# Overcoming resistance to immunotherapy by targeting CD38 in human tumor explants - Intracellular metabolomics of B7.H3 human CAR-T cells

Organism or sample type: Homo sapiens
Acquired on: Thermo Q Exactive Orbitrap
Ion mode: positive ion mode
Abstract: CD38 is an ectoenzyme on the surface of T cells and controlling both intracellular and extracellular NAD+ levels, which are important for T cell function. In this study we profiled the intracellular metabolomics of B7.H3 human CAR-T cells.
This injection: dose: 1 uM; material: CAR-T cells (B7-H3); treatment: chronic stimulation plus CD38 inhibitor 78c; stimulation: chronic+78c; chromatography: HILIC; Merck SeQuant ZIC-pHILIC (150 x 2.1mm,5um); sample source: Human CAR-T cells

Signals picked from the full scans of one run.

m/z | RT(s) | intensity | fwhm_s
148.061 | 256 | 3.6e6 | 21
386.146 | 256 | 2.5e6 | 12
112.039 | 259 | 4.5e6 | 7
180.093 | 260 | 2.7e6 | 32
130.050 | 261 | 8.6e6 | 15
83.060 | 261 | 4.6e6 | 10
120.066 | 262 | 6.6e6 | 15
112.087 | 262 | 4.0e6 | 5
118.086 | 262 | 3.1e6 | 5
186.076 | 263 | 3.6e6 | 13
143.082 | 266 | 1.1e8 | 16
136.062 | 266 | 3.1e7 | 13
172.061 | 266 | 1.1e7 | 35
125.071 | 266 | 9.9e6 | 17
112.039 | 266 | 8.1e6 | 12
298.103 | 266 | 4.3e6 | 51
155.082 | 266 | 3.3e6 | 15
180.080 | 266 | 2.6e6 | 14
112.087 | 269 | 5.8e6 | 5
137.082 | 269 | 3.5e6 | 5
140.082 | 269 | 3.3e6 | 5
210.134 | 271 | 1.1e7 | 17
204.087 | 273 | 8.2e6 | 19
124.087 | 273 | 5.3e6 | 12
297.108 | 273 | 3.3e6 | 35
218.139 | 274 | 1.1e8 | 21
73.076 | 274 | 2.7e6 | 8
214.071 | 276 | 5.0e6 | 16
289.055 | 278 | 1.1e8 | 22
114.066 | 278 | 3.1e7 | 14
311.037 | 278 | 1.2e7 | 16
327.011 | 278 | 2.5e6 | 16
117.085 | 279 | 8.3e7 | 14
405.133 | 279 | 2.7e6 | 13
129.066 | 281 | 5.7e6 | 14
83.060 | 281 | 4.1e6 | 7
201.087 | 281 | 4.0e6 | 22
436.109 | 281 | 2.7e6 | 23
215.103 | 282 | 1.2e7 | 17
144.102 | 282 | 5.0e6 | 24
124.087 | 283 | 3.5e6 | 6
278.087 | 284 | 3.2e6 | 17
137.082 | 284 | 2.8e6 | 5
454.135 | 288 | 2.5e6 | 15
120.066 | 289 | 4.6e6 | 5
112.087 | 290 | 9.7e6 | 5
154.098 | 290 | 3.9e6 | 9
140.082 | 290 | 3.5e6 | 5
137.082 | 290 | 3.2e6 | 5
110.071 | 290 | 2.9e6 | 5
151.098 | 290 | 2.8e6 | 5
122.071 | 290 | 2.6e6 | 5
173.045 | 291 | 6.1e6 | 26
155.034 | 291 | 4.8e6 | 24
250.092 | 292 | 5.6e6 | 26
129.105 | 293 | 9.5e7 | 16
166.086 | 293 | 2.8e7 | 17
120.081 | 293 | 1.9e7 | 15
464.162 | 293 | 1.5e7 | 14
176.114 | 296 | 1.7e8 | 16
175.110 | 296 | 1.3e7 | 17
128.101 | 296 | 7.2e6 | 16
230.114 | 296 | 6.3e6 | 19
104.071 | 296 | 2.8e6 | 7
120.066 | 297 | 7.3e6 | 8
118.086 | 297 | 3.8e6 | 35
85.076 | 299 | 4.1e6 | 6
157.061 | 301 | 7.3e6 | 30
129.066 | 303 | 3.4e6 | 16
231.098 | 306 | 5.1e7 | 19
187.108 | 306 | 2.8e7 | 13
104.071 | 306 | 7.1e6 | 49
112.087 | 307 | 9.6e6 | 5
204.087 | 307 | 7.0e6 | 22
186.076 | 307 | 4.5e6 | 19
137.082 | 307 | 4.2e6 | 5
124.087 | 307 | 4.1e6 | 30
140.082 | 307 | 3.5e6 | 5
151.098 | 307 | 3.1e6 | 5
122.071 | 307 | 2.9e6 | 5
257.077 | 307 | 2.7e6 | 5
110.071 | 307 | 2.6e6 | 5
179.093 | 307 | 2.5e6 | 5
83.060 | 310 | 4.1e6 | 28
148.061 | 312 | 5.6e7 | 62
120.066 | 312 | 1.1e7 | 51
185.092 | 313 | 4.9e7 | 20
291.119 | 313 | 1.0e7 | 19
140.107 | 313 | 9.7e6 | 16
137.046 | 313 | 6.7e6 | 16
158.118 | 314 | 6.3e7 | 16
111.081 | 314 | 6.9e6 | 34
118.086 | 314 | 5.4e6 | 9
124.063 | 314 | 3.3e6 | 19
129.105 | 315 | 4.1e6 | 8
137.071 | 317 | 9.4e6 | 8
167.082 | 317 | 2.7e6 | 23
130.159 | 318 | 5.6e6 | 15
202.071 | 319 | 2.2e7 | 15
142.050 | 319 | 3.1e6 | 19
173.092 | 321 | 1.9e8 | 16
155.082 | 321 | 9.7e6 | 17
130.159 | 322 | 5.6e6 | 9
73.076 | 324 | 6.0e6 | 7
98.071 | 324 | 3.1e6 | 7
83.060 | 325 | 4.2e6 | 8
112.087 | 326 | 2.0e7 | 5
137.082 | 326 | 8.5e6 | 5
140.082 | 326 | 7.8e6 | 5
124.087 | 326 | 6.6e6 | 6
154.098 | 326 | 6.1e6 | 14
151.098 | 326 | 5.7e6 | 5
118.086 | 326 | 4.9e6 | 9
179.093 | 326 | 4.2e6 | 5
110.071 | 326 | 4.1e6 | 5
136.087 | 326 | 4.0e6 | 5
193.109 | 326 | 4.0e6 | 5
122.071 | 326 | 3.7e6 | 5
169.109 | 326 | 3.4e6 | 5
163.098 | 326 | 3.4e6 | 5
155.093 | 326 | 3.3e6 | 6
170.093 | 326 | 3.3e6 | 5
218.139 | 326 | 3.3e6 | 5
149.082 | 326 | 3.2e6 | 5
152.082 | 326 | 3.2e6 | 5
167.093 | 326 | 3.2e6 | 5
194.104 | 326 | 3.0e6 | 5
113.071 | 326 | 2.9e6 | 7
156.077 | 326 | 2.9e6 | 5
123.067 | 326 | 2.9e6 | 5
126.066 | 326 | 2.9e6 | 5
181.109 | 326 | 2.8e6 | 5
208.120 | 326 | 2.8e6 | 5
168.113 | 326 | 2.8e6 | 5
207.124 | 326 | 2.8e6 | 5
126.103 | 326 | 2.7e6 | 5
139.098 | 326 | 2.7e6 | 5
138.066 | 326 | 2.6e6 | 5
206.104 | 326 | 2.5e6 | 6
138.103 | 326 | 2.5e6 | 5
175.098 | 326 | 2.5e6 | 8
111.055 | 327 | 2.7e6 | 16
132.102 | 329 | 3.9e7 | 16
92.110 | 329 | 1.4e7 | 16
86.097 | 329 | 8.1e6 | 17
139.119 | 333 | 8.7e7 | 17
138.116 | 333 | 3.9e6 | 16
230.114 | 335 | 7.7e6 | 19
83.060 | 335 | 4.5e6 | 27
73.076 | 341 | 6.0e6 | 5
204.123 | 346 | 1.0e8 | 19
112.087 | 347 | 3.6e6 | 5
144.102 | 349 | 5.1e6 | 22
162.076 | 353 | 4.5e6 | 23
195.038 | 353 | 2.5e6 | 15
73.076 | 355 | 3.6e6 | 5
160.133 | 355 | 3.5e6 | 12
112.087 | 355 | 3.2e6 | 5
311.168 | 356 | 2.6e6 | 13
139.119 | 357 | 7.8e7 | 19
86.097 | 357 | 9.1e6 | 18
83.060 | 357 | 4.0e6 | 21
133.105 | 357 | 2.7e6 | 18
138.116 | 357 | 2.6e6 | 19
92.110 | 359 | 1.6e7 | 18
137.046 | 360 | 3.9e6 | 19
217.082 | 361 | 3.0e6 | 15
118.086 | 362 | 1.4e8 | 16
119.090 | 362 | 7.5e6 | 16
144.102 | 362 | 2.6e6 | 12
112.087 | 366 | 3.5e6 | 5
150.059 | 368 | 3.6e6 | 5
155.054 | 370 | 2.4e7 | 14
133.072 | 370 | 9.9e6 | 13
173.056 | 374 | 9.6e6 | 14
156.072 | 376 | 6.1e7 | 8
138.049 | 376 | 1.9e7 | 8
188.071 | 378 | 4.0e6 | 20
83.060 | 378 | 3.7e6 | 6
109.063 | 380 | 3.6e6 | 11
203.103 | 381 | 5.9e7 | 16
125.071 | 381 | 5.8e6 | 9
184.108 | 381 | 4.4e6 | 21
156.072 | 383 | 7.7e7 | 13
138.049 | 383 | 2.4e7 | 13
150.059 | 383 | 1.1e7 | 20
142.098 | 383 | 4.6e6 | 19
109.063 | 383 | 3.9e6 | 9
155.069 | 383 | 3.5e6 | 20
158.068 | 383 | 3.4e6 | 21
133.032 | 383 | 2.6e6 | 21
125.071 | 384 | 6.0e6 | 14
167.082 | 384 | 3.8e6 | 22
172.108 | 387 | 6.1e6 | 16
146.118 | 389 | 7.9e7 | 11
102.055 | 389 | 7.1e6 | 31
120.066 | 389 | 5.9e6 | 33
141.066 | 396 | 6.1e6 | 11
159.077 | 396 | 5.6e6 | 14
90.055 | 396 | 4.4e6 | 27
83.060 | 396 | 3.3e6 | 47
232.082 | 397 | 3.4e6 | 20
119.082 | 397 | 2.7e6 | 31
166.108 | 402 | 2.8e6 | 14
166.098 | 405 | 6.8e6 | 16
227.086 | 408 | 6.6e6 | 14
173.056 | 420 | 5.4e6 | 13
195.038 | 420 | 3.9e6 | 12
202.119 | 421 | 2.9e6 | 32
88.076 | 428 | 1.3e7 | 10
287.087 | 428 | 4.3e6 | 16
155.082 | 428 | 2.6e6 | 29
245.077 | 429 | 2.8e7 | 8
350.098 | 429 | 3.9e6 | 7
358.125 | 429 | 3.2e6 | 9
256.093 | 430 | 5.9e7 | 7
257.077 | 430 | 2.7e7 | 7
139.050 | 430 | 1.4e7 | 7
201.087 | 430 | 7.5e6 | 9
190.108 | 430 | 6.3e6 | 8
275.087 | 430 | 6.3e6 | 34
127.050 | 430 | 5.8e6 | 7
276.071 | 430 | 4.8e6 | 7
369.093 | 430 | 4.7e6 | 8
214.071 | 430 | 4.6e6 | 7
230.114 | 430 | 4.2e6 | 7
347.109 | 430 | 3.5e6 | 7
184.108 | 430 | 2.9e6 | 9
154.050 | 430 | 2.5e6 | 8
170.093 | 431 | 1.1e7 | 9
157.061 | 432 | 5.4e7 | 7
124.100 | 432 | 4.7e7 | 7
118.086 | 432 | 2.0e7 | 14
77.091 | 432 | 1.0e7 | 10
303.082 | 433 | 7.4e6 | 9
278.123 | 435 | 3.0e6 | 10
120.066 | 437 | 1.9e8 | 14
83.060 | 437 | 3.9e6 | 7
103.039 | 437 | 3.0e6 | 14
102.055 | 438 | 1.4e7 | 15
121.069 | 438 | 8.5e6 | 13
84.045 | 438 | 4.2e6 | 13
75.076 | 440 | 1.0e7 | 7
122.085 | 442 | 3.3e8 | 15
116.071 | 442 | 1.9e8 | 15
229.082 | 442 | 6.8e6 | 17
70.065 | 442 | 4.1e6 | 15
75.076 | 443 | 1.1e7 | 9
203.103 | 443 | 1.0e7 | 7
121.081 | 445 | 1.1e7 | 10
83.060 | 445 | 3.3e6 | 12
118.086 | 449 | 7.4e6 | 7
117.074 | 450 | 6.5e6 | 6
257.077 | 451 | 6.6e6 | 13
175.072 | 451 | 3.1e6 | 17
247.092 | 452 | 3.3e7 | 14
130.068 | 452 | 3.6e6 | 5
245.066 | 453 | 1.1e7 | 20
115.039 | 453 | 3.4e6 | 13
256.093 | 454 | 3.0e8 | 15
263.076 | 454 | 3.7e7 | 20
212.103 | 454 | 2.6e7 | 14
184.108 | 454 | 3.9e6 | 16
257.090 | 454 | 2.7e6 | 16
118.086 | 455 | 7.5e6 | 14
166.098 | 455 | 2.7e6 | 19
192.109 | 458 | 8.2e7 | 14
145.100 | 458 | 1.9e7 | 14
174.085 | 458 | 1.6e7 | 14
182.081 | 458 | 1.6e7 | 13
130.068 | 458 | 6.6e6 | 12
187.072 | 458 | 5.9e6 | 17
191.106 | 458 | 5.1e6 | 12
136.076 | 458 | 4.0e6 | 13
165.055 | 458 | 3.9e6 | 13
156.074 | 458 | 3.5e6 | 12
127.076 | 458 | 3.4e6 | 14
285.058 | 458 | 3.0e6 | 20
189.087 | 462 | 1.4e7 | 13
171.077 | 462 | 6.2e6 | 13
217.082 | 465 | 1.7e7 | 20
118.086 | 466 | 6.7e6 | 10
202.119 | 466 | 5.8e6 | 17
162.113 | 468 | 2.7e8 | 6
162.113 | 472 | 2.9e8 | 7
160.134 | 473 | 5.6e6 | 14
146.118 | 474 | 2.6e7 | 14
236.014 | 475 | 2.9e6 | 32
89.035 | 476 | 3.4e6 | 12
144.102 | 478 | 3.3e6 | 15
274.103 | 481 | 4.9e7 | 21
230.114 | 481 | 7.6e6 | 21
156.029 | 483 | 4.1e6 | 13
132.102 | 486 | 1.0e7 | 36
229.082 | 486 | 8.9e6 | 12
118.086 | 486 | 7.7e6 | 46
155.045 | 486 | 6.6e6 | 13
171.113 | 486 | 6.3e6 | 254
74.097 | 486 | 5.6e6 | 16
195.038 | 486 | 4.4e6 | 13
234.077 | 486 | 3.3e6 | 63
175.108 | 486 | 3.3e6 | 14
130.159 | 486 | 2.7e6 | 69
106.086 | 486 | 2.5e6 | 17
104.071 | 487 | 7.2e6 | 63
219.098 | 490 | 5.9e6 | 15
198.089 | 490 | 3.1e6 | 10
168.077 | 493 | 5.0e6 | 13
261.108 | 493 | 4.1e6 | 12
232.082 | 494 | 3.8e6 | 13
172.067 | 496 | 3.5e7 | 10
166.053 | 496 | 1.2e7 | 10
154.044 | 497 | 3.2e6 | 10
225.048 | 501 | 3.0e6 | 8
203.067 | 502 | 3.1e7 | 9
185.056 | 502 | 1.1e7 | 9
167.045 | 502 | 4.4e6 | 9
137.035 | 502 | 3.3e6 | 9
187.072 | 503 | 1.5e7 | 9
247.093 | 503 | 9.1e6 | 13
214.071 | 504 | 1.9e7 | 10
250.092 | 504 | 3.0e6 | 56
277.103 | 505 | 5.7e6 | 18
178.071 | 505 | 5.6e6 | 9
247.058 | 505 | 3.6e6 | 9
258.110 | 506 | 7.3e6 | 12
217.082 | 509 | 1.8e7 | 12
275.087 | 510 | 6.0e6 | 13
155.045 | 510 | 4.6e6 | 13
244.082 | 511 | 6.1e7 | 9
132.102 | 511 | 1.3e7 | 30
174.088 | 511 | 6.6e6 | 13
143.045 | 511 | 2.9e6 | 10
114.092 | 512 | 3.6e6 | 65
212.095 | 513 | 8.1e7 | 20
274.103 | 513 | 5.6e6 | 15
239.139 | 513 | 3.9e6 | 44
202.035 | 517 | 2.0e7 | 9
319.077 | 517 | 8.1e6 | 12
192.050 | 519 | 1.6e7 | 16
219.098 | 519 | 9.0e6 | 14
104.107 | 523 | 3.6e7 | 5
125.076 | 524 | 3.4e6 | 5
446.054 | 526 | 4.9e6 | 14
338.050 | 526 | 4.8e6 | 15
340.047 | 526 | 3.9e6 | 15
165.087 | 527 | 5.4e7 | 18
713.067 | 527 | 2.0e7 | 14
711.070 | 527 | 1.7e7 | 14
717.061 | 527 | 9.1e6 | 14
709.073 | 527 | 8.3e6 | 14
499.057 | 527 | 5.4e6 | 14
497.060 | 527 | 4.3e6 | 13
444.057 | 527 | 4.2e6 | 15
501.054 | 528 | 3.8e6 | 14
448.050 | 528 | 3.4e6 | 16
107.065 | 528 | 2.5e6 | 5
132.077 | 529 | 3.6e7 | 5
125.076 | 531 | 2.0e7 | 7
104.107 | 532 | 2.6e8 | 13
165.088 | 532 | 1.1e8 | 8
132.066 | 532 | 2.5e7 | 5
118.079 | 532 | 1.9e7 | 9
440.061 | 532 | 1.7e7 | 7
156.077 | 532 | 1.6e7 | 8
233.077 | 532 | 1.1e7 | 6
164.085 | 532 | 5.1e6 | 10
439.065 | 532 | 4.6e6 | 7
362.084 | 533 | 7.8e7 | 8
361.087 | 533 | 1.9e7 | 7
284.106 | 533 | 1.8e7 | 10
262.103 | 533 | 1.4e7 | 7
184.074 | 533 | 1.1e7 | 14
283.110 | 533 | 4.5e6 | 9
446.159 | 533 | 3.2e6 | 6
258.157 | 533 | 2.8e6 | 10
305.084 | 533 | 2.7e6 | 6
105.110 | 534 | 1.4e7 | 13
261.605 | 534 | 2.9e6 | 7
258.110 | 535 | 1.9e9 | 13
336.087 | 535 | 2.8e7 | 11
515.214 | 535 | 9.4e6 | 7
125.000 | 535 | 5.8e6 | 11
132.077 | 536 | 7.1e7 | 10
441.163 | 536 | 4.3e7 | 11
280.092 | 536 | 2.1e7 | 11
259.108 | 536 | 5.7e6 | 13
296.066 | 536 | 2.8e6 | 8
432.144 | 538 | 6.4e6 | 8
94.062 | 539 | 8.4e6 | 5
132.066 | 540 | 3.1e7 | 14
90.055 | 541 | 6.5e6 | 9
129.066 | 541 | 5.3e6 | 10
94.062 | 542 | 1.1e7 | 7
83.060 | 542 | 2.8e6 | 8
275.087 | 546 | 1.0e7 | 14
104.107 | 547 | 4.8e7 | 23
156.077 | 548 | 7.4e6 | 13
132.102 | 549 | 1.3e7 | 14
118.086 | 549 | 4.8e6 | 13
